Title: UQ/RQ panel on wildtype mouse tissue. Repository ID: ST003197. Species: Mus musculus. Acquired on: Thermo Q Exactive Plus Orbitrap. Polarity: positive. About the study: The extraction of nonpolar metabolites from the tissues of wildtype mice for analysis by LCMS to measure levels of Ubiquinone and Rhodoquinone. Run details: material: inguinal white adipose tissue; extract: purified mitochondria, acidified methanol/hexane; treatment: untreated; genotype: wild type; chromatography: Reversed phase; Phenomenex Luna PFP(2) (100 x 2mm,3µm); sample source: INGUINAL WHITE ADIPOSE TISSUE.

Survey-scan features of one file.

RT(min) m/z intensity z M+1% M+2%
4.70 663.088 1.5e5 - - -
4.70 662.957 9.4e4 - - -
4.70 681.287 8.2e4 - - -
4.71 807.404 3.0e5 1 80 -
4.71 806.406 2.4e5 - - -
4.71 797.378 2.1e5 - - -
4.71 752.950 1.4e5 1 65 -
4.71 796.377 1.3e5 - - -
4.71 708.767 7.8e4 - - -
4.72 762.555 6.7e5 - - -
4.72 836.571 4.1e5 1 71 21
4.72 975.769 3.0e5 1 65 -
4.72 722.515 2.6e5 1 61 -
4.72 814.640 1.3e5 - - -
4.72 799.369 1.2e5 - - -
4.72 766.378 1.1e5 - - -
4.72 908.713 8.6e4 - - -
4.72 841.512 8.1e4 - - -
4.74 833.593 1.8e5 - - -
4.74 632.577 1.5e5 1 54 -
4.74 861.633 1.0e5 - - -
4.75 766.527 9.1e4 - - -
4.76 679.449 1.0e6 - - -
4.76 724.505 2.6e5 1 68 -
4.76 690.627 1.1e5 1 57 -
4.76 696.474 1.1e5 1 54 -
4.77 934.735 1.1e5 - - -
4.77 907.695 1.0e5 - - -
4.77 728.587 1.0e5 - - -
4.77 784.668 8.2e4 1 67 -
4.77 658.611 7.8e4 1 49 -
4.78 625.476 9.7e4 1 44 -
4.78 828.670 9.5e4 1 75 -
4.78 730.589 9.4e4 1 35 -
4.79 704.583 5.7e5 1 43 -
4.79 678.570 1.6e5 1 52 -
4.79 855.673 1.3e5 - - -
4.79 881.682 1.1e5 - - -
4.79 748.679 9.4e4 1 38 -
4.80 677.470 1.6e5 1 70 -
4.80 628.602 1.3e5 - - -
4.80 694.494 1.1e5 - - -
4.80 850.712 1.0e5 - - -
4.80 876.725 8.4e4 - - -
4.81 646.608 2.8e5 1 46 15
4.81 935.732 1.4e5 - - -
4.82 916.707 9.0e4 - - -
4.83 627.489 1.7e5 1 63 22
4.83 849.705 9.6e4 - - -
4.84 620.601 1.5e5 1 51 -
4.84 726.464 1.4e5 - - -
4.84 602.589 1.1e5 - - -
4.85 790.658 2.5e5 1 47 -
4.85 764.647 2.1e5 1 59 23
4.85 769.591 1.9e5 1 63 -
4.85 795.610 1.9e5 - - -
4.85 738.531 1.2e5 - - -
4.85 863.669 1.1e5 - - -
4.87 933.709 9.2e4 - - -
4.91 998.290 2.1e5 1 75 -
4.91 602.577 1.9e5 - - -
4.92 660.615 1.6e5 1 46 18
4.92 732.619 1.2e5 1 51 -
4.92 939.716 8.8e4 - - -
4.94 608.602 1.7e5 1 53 -
4.94 830.690 9.3e4 1 57 -
4.95 706.596 4.9e5 1 50 -
4.95 685.543 1.9e5 1 50 -
4.95 711.550 1.8e5 1 48 -
4.95 727.527 1.4e5 - - -
4.95 647.460 1.2e5 1 53 15
4.95 636.634 8.1e4 1 42 -
4.95 708.618 7.8e4 1 34 -
4.97 680.586 4.7e5 1 45 13
4.97 877.731 2.6e5 1 79 -
4.97 750.407 2.3e5 1 48 53
4.97 701.516 2.0e5 1 50 -
4.97 907.668 1.3e5 - - -
4.97 934.715 8.4e4 - - -
4.98 891.703 4.3e5 1 65 -
4.98 851.716 2.5e5 1 73 -
4.99 610.185 4.2e6 1 60 44
4.99 865.688 2.7e5 1 67 -
4.99 937.750 2.5e5 1 75 41
4.99 631.114 1.4e5 1 61 55
4.99 914.785 1.3e5 - - -
4.99 863.667 1.2e5 1 52 -
4.99 932.811 1.0e5 - - -
5.00 911.738 4.1e5 - - -
5.00 906.790 1.4e5 - - -
5.00 826.705 1.0e5 - - -
5.00 882.689 8.6e4 - - -
5.01 616.589 1.8e5 1 45 13
5.02 610.627 4.2e5 1 44 -
5.02 858.719 1.8e5 1 60 -
5.02 832.708 1.1e5 - - -
5.02 745.595 9.9e4 - - -
5.02 905.750 7.9e4 - - -
5.03 884.729 2.9e5 1 67 -
5.03 915.701 2.1e5 1 67 -
5.03 792.678 1.5e5 1 53 -
5.03 638.662 1.4e5 1 45 -
5.03 797.630 1.2e5 1 58 -
5.03 740.645 9.9e4 - - -
5.04 766.657 1.6e5 1 53 -
5.04 936.754 1.6e5 - - -
5.04 904.766 1.5e5 - - -
5.04 771.613 1.3e5 1 75 -
5.04 930.785 1.2e5 - - -
5.04 881.654 1.1e5 - - -
5.04 943.738 1.0e5 - - -
5.04 810.689 9.3e4 - - -
5.05 603.523 3.6e5 1 39 13
5.05 648.631 3.0e5 1 49 -
5.05 630.618 2.5e5 - - -
5.05 685.437 2.3e5 - - -
5.05 825.700 1.7e5 - - -
5.05 612.612 1.2e5 - - -
5.05 631.632 9.7e4 - - -
5.05 925.695 8.3e4 - - -
5.05 927.705 8.0e4 - - -
5.09 941.727 1.6e5 1 63 -
5.09 940.750 1.3e5 - - -
5.10 622.616 1.2e5 1 49 17
5.10 698.561 9.1e4 1 57 -
5.11 734.623 1.2e5 1 44 -
5.11 604.607 8.0e4 1 48 -
5.12 872.742 8.7e4 - - -
5.13 910.740 3.6e5 - - -
5.13 909.698 2.8e5 - - -
5.13 935.714 2.1e5 - - -
5.13 841.693 1.9e5 1 59 -
5.13 883.687 1.7e5 - - -
5.13 936.729 1.6e5 - - -
5.13 708.621 1.2e5 1 48 24
5.13 729.546 7.8e4 - - -
5.14 868.710 2.9e5 - - -
5.14 836.736 1.9e5 - - -
5.14 922.732 1.6e5 - - -
5.14 938.779 1.5e5 - - -
5.14 966.759 1.5e5 1 90 -
5.14 937.746 1.2e5 - - -
5.14 927.677 1.1e5 - - -
5.14 931.678 1.0e5 1 45 -
5.14 948.739 9.6e4 - - -
5.14 953.693 9.5e4 1 59 61
5.15 928.699 8.8e4 - - -
5.17 893.719 9.6e5 1 57 -
5.17 919.735 6.5e5 1 59 27
5.17 853.731 5.8e5 1 60 -
5.17 879.750 3.9e5 1 64 23
5.17 827.717 2.2e5 1 62 -
5.17 864.741 1.4e5 - - -
5.17 682.601 1.3e5 - - -
5.17 992.775 1.3e5 1 74 34
5.18 888.766 9.1e5 - - -
5.18 914.780 6.6e5 1 53 -
5.18 886.752 5.8e5 1 65 -
5.18 862.751 5.1e5 - - -
5.18 891.700 4.9e5 - - -
5.18 889.781 4.8e5 - - -
5.18 863.768 2.5e5 - - -
5.18 855.749 1.2e5 - - -
5.19 912.761 5.9e5 1 80 -
5.19 860.737 4.0e5 1 61 -
5.19 865.687 3.4e5 1 62 -
5.19 834.722 2.1e5 1 57 -
5.19 940.794 2.0e5 1 62 -
5.19 939.779 1.7e5 - - -
5.19 884.712 1.4e5 - - -
5.19 949.751 9.5e4 - - -
5.20 917.719 5.0e5 1 64 -
5.20 839.677 1.7e5 1 52 -
5.20 923.737 1.6e5 - - -
5.21 916.750 3.6e5 - - -
5.21 892.704 3.0e5 - - -
5.21 980.278 8.2e4 - - -
5.22 932.815 7.9e4 - - -
5.24 876.766 1.6e5 1 61 34
5.24 963.674 1.5e5 - - -
5.24 902.779 1.3e5 - - -
5.24 906.785 1.2e5 - - -
5.24 850.755 8.8e4 - - -
5.24 936.741 8.6e4 - - -
5.25 942.756 4.0e5 1 81 44
5.25 947.701 1.2e5 1 71 -
5.26 929.692 1.1e5 - - -
5.26 955.710 9.3e4 1 57 60
5.26 950.755 8.9e4 - - -
5.27 650.647 1.5e5 1 45 23
5.27 938.767 1.4e5 - - -
5.27 924.744 1.4e5 - - -
5.27 900.764 1.1e5 - - -
5.27 952.764 8.5e4 - - -
5.29 788.685 8.8e4 1 59 -
5.30 925.750 1.6e5 - - -
5.31 864.767 7.0e5 - - -
5.31 885.697 2.2e5 - - -
5.31 829.733 1.3e5 1 58 -
5.31 874.758 1.2e5 1 61 -
5.31 814.694 1.0e5 1 77 35
5.31 951.764 1.0e5 - - -
5.31 899.739 9.7e4 - - -
5.31 848.745 9.6e4 1 50 -
5.31 879.728 8.1e4 - - -
5.32 684.204 2.5e6 1 69 52
5.32 869.721 7.7e5 1 60 -
5.32 865.784 3.7e5 - - -
5.32 937.730 2.0e5 - - -
5.32 843.708 1.8e5 1 59 -
5.32 920.765 1.5e5 - - -
5.32 898.721 1.3e5 - - -
5.32 705.132 8.4e4 1 62 50
5.33 892.745 5.3e5 - - -
5.33 881.770 2.8e5 1 62 24
5.33 601.521 2.2e5 1 43 -
5.33 969.773 8.9e4 - - -
5.34 921.750 7.3e5 1 61 25
5.34 916.799 6.0e5 - - -
5.34 891.803 5.5e5 - - -
5.34 873.759 8.2e4 - - -
5.36 895.735 1.3e6 1 59 25
5.36 890.782 1.1e6 - - -
5.36 838.756 1.6e5 - - -
5.37 855.747 4.1e5 1 62 -
5.38 615.580 5.0e5 1 43 -
5.38 911.715 3.3e5 - - -
5.38 933.685 1.4e5 1 65 -
5.38 638.660 1.2e5 - - -
5.38 840.709 1.1e5 - - -
5.38 941.820 9.7e4 - - -
5.38 726.597 7.8e4 1 44 19
5.39 887.772 2.9e5 - - -
5.39 907.668 1.9e5 1 63 -
5.39 685.431 1.7e5 - - -
5.39 631.548 1.0e5 - - -
5.40 628.375 2.4e5 1 41 11
5.42 862.753 6.5e5 1 58 -
5.43 914.791 6.6e5 1 66 -
5.43 867.706 6.6e5 1 58 -
5.43 968.777 1.2e5 - - -
5.44 919.741 1.1e6 1 58 -
5.44 917.815 2.9e5 - - -
5.44 836.737 1.7e5 1 61 -
5.44 841.700 1.7e5 1 57 -
5.45 893.721 1.2e6 1 61 -
5.45 888.769 1.0e6 1 61 -
5.45 939.680 3.8e5 1 63 -
5.45 891.799 3.1e5 - - -
5.45 923.718 3.1e5 1 63 -
5.46 918.757 6.2e5 - - -
5.46 699.597 1.4e5 1 44 15
5.47 650.645 2.1e5 1 50 14
5.47 632.638 1.9e5 1 51 22
5.47 926.751 1.2e5 - - -
5.49 944.771 6.7e5 1 73 32
5.49 965.697 4.2e5 1 69 35
5.49 949.723 3.7e5 1 63 35
5.49 941.675 1.2e5 1 17 -
5.50 904.791 1.3e5 1 56 -
5.50 928.774 8.0e4 - - -
5.51 878.772 1.1e5 1 58 44
5.54 876.776 1.1e5 - - -
5.54 907.735 1.1e5 1 59 -
5.54 902.785 1.0e5 1 52 -
5.54 935.706 9.9e4 1 60 -
5.54 931.703 8.5e4 - - -
5.55 893.701 3.3e5 - - -
5.55 881.731 1.0e5 1 66 -
5.56 816.711 1.4e5 1 59 29
5.57 790.694 8.2e4 1 55 -
5.58 899.713 9.4e5 1 61 21
5.58 868.738 6.8e5 - - -
5.58 873.696 4.4e5 1 59 18
5.59 894.752 1.3e6 - - -
5.59 915.673 6.4e5 1 62 30
5.59 889.644 3.1e5 1 63 -
5.59 842.723 2.8e5 1 67 -
5.59 847.677 1.6e5 1 58 -
5.59 863.634 1.3e5 1 66 -
5.61 871.739 4.5e5 - - -
5.61 927.761 1.0e5 - - -
5.65 897.753 7.6e5 1 56 -
5.65 923.769 4.5e5 1 60 -
5.65 918.820 3.4e5 - - -
5.65 939.739 1.2e5 - - -
5.66 892.803 4.9e5 - - -
5.66 872.743 2.8e5 - - -
5.66 857.765 1.0e5 1 55 16
5.67 866.787 3.0e5 1 50 -
5.67 913.724 1.7e5 - - -
5.67 887.712 9.7e4 - - -
5.67 944.842 9.2e4 - - -
5.68 916.817 4.0e5 1 60 -
5.68 919.749 2.3e5 - - -
5.69 889.785 1.0e5 - - -
5.69 845.729 7.7e4 - - -
5.70 890.789 5.9e5 1 58 -
5.70 867.711 8.0e4 - - -
5.73 921.762 8.6e5 1 53 -
5.73 864.771 2.9e5 1 58 -
5.74 895.746 1.0e6 - - -
5.77 885.696 9.7e4 - - -
5.77 919.814 9.3e4 - - -
5.78 912.721 1.2e5 - - -
5.79 916.684 1.8e5 - - -
5.80 946.787 6.3e5 1 68 32
5.80 967.714 5.3e5 1 69 31
5.80 685.421 1.1e5 - - -
5.81 920.769 7.6e5 - - -
5.81 951.741 5.8e5 1 69 29
5.83 941.698 7.4e5 1 64 32
5.83 925.726 7.1e5 1 66 -
5.83 944.691 8.5e4 - - -
5.89 845.744 3.1e5 1 38 -
5.91 917.698 1.0e6 1 62 -
5.91 865.665 3.3e5 1 59 -
5.91 839.649 1.3e5 1 59 -
5.92 901.726 1.6e6 1 61 21
5.92 896.770 1.5e6 1 62 -
5.92 844.740 5.2e5 - - -
5.92 849.695 4.0e5 1 56 -
5.92 818.723 2.0e5 1 58 27
5.92 823.679 1.4e5 1 59 19
5.95 792.716 8.3e4 1 56 24
5.96 870.755 1.3e6 1 62 22
5.96 875.711 1.2e6 1 62 19
5.96 891.681 1.1e6 1 60 33
5.96 919.701 3.2e5 - - -
5.96 894.677 1.2e5 - - -
5.96 920.690 1.1e5 - - -
5.97 758.223 1.2e6 1 73 60
5.97 933.669 8.8e4 - - -
6.04 685.434 9.4e4 - - -
6.07 923.785 5.0e5 1 47 28
6.07 922.787 4.8e5 - - -
6.08 892.830 1.2e5 - - -
6.10 921.747 7.8e4 - - -
6.12 884.780 1.3e5 1 65 38
6.13 889.727 1.2e5 1 58 -
6.14 918.683 2.3e5 - - -
6.14 858.761 1.8e5 1 58 22
6.14 879.685 1.5e5 1 61 -
6.14 863.714 1.3e5 1 64 -
6.14 905.699 1.3e5 - - -
6.14 685.428 1.1e5 - - -
6.18 640.590 1.9e5 1 45 -
6.18 685.419 9.3e4 - - -
6.19 943.715 3.8e5 1 64 -
6.19 919.694 2.1e5 - - -
6.21 948.805 2.5e5 1 70 38
6.21 969.729 2.2e5 1 65 32
6.22 927.741 5.0e5 1 65 28
6.22 953.757 3.1e5 1 70 30
6.24 610.574 9.1e4 - - -
6.28 903.741 1.2e6 1 61 22
6.29 898.786 1.7e6 1 60 25
6.29 601.522 1.8e5 1 42 -
6.31 919.714 1.3e6 1 63 30
6.32 872.771 1.9e6 1 61 23
6.32 893.700 1.5e6 1 62 27
6.32 867.685 5.7e5 1 60 29
6.32 901.807 1.3e5 - - -
6.33 846.755 7.6e5 1 61 21
6.36 851.711 4.5e5 1 63 19
6.36 879.744 2.4e5 - - -
6.36 820.739 2.2e5 1 59 21
6.37 877.726 1.3e6 1 62 -
6.38 842.673 8.3e4 - - -
6.39 825.697 1.7e5 1 59 19
6.41 841.669 1.3e5 - - -
6.44 668.620 2.4e5 1 44 -
6.44 638.607 1.4e5 - - -
6.44 612.611 9.2e4 - - -
6.44 935.696 8.1e4 - - -
6.45 696.651 1.7e5 - - -
6.47 950.825 8.6e4 1 95 -
6.48 697.655 8.1e4 - - -
6.49 955.774 1.1e5 1 71 29
6.49 610.585 8.7e4 1 44 -
6.51 924.806 2.5e5 1 74 -
6.51 945.730 2.1e5 1 62 -
6.52 929.758 2.9e5 1 68 -
6.58 907.712 2.4e5 1 58 -
6.59 891.741 2.8e5 1 62 -
6.59 881.698 2.5e5 1 67 38
6.59 886.791 2.1e5 1 62 33
6.59 867.700 1.1e5 1 52 -
6.59 909.696 1.0e5 1 51 -
6.59 685.424 8.1e4 - - -
6.60 865.727 2.8e5 1 63 -
6.60 860.772 2.4e5 1 61 27
6.63 834.756 1.1e5 1 53 23
6.64 839.716 1.2e5 1 59 -
6.64 855.682 9.9e4 1 48 29
6.73 931.776 9.4e4 1 66 -
6.74 905.758 1.1e6 1 63 21
6.76 900.803 1.2e6 1 64 28
6.76 921.731 9.8e5 1 64 29
6.77 601.523 2.0e5 1 45 -
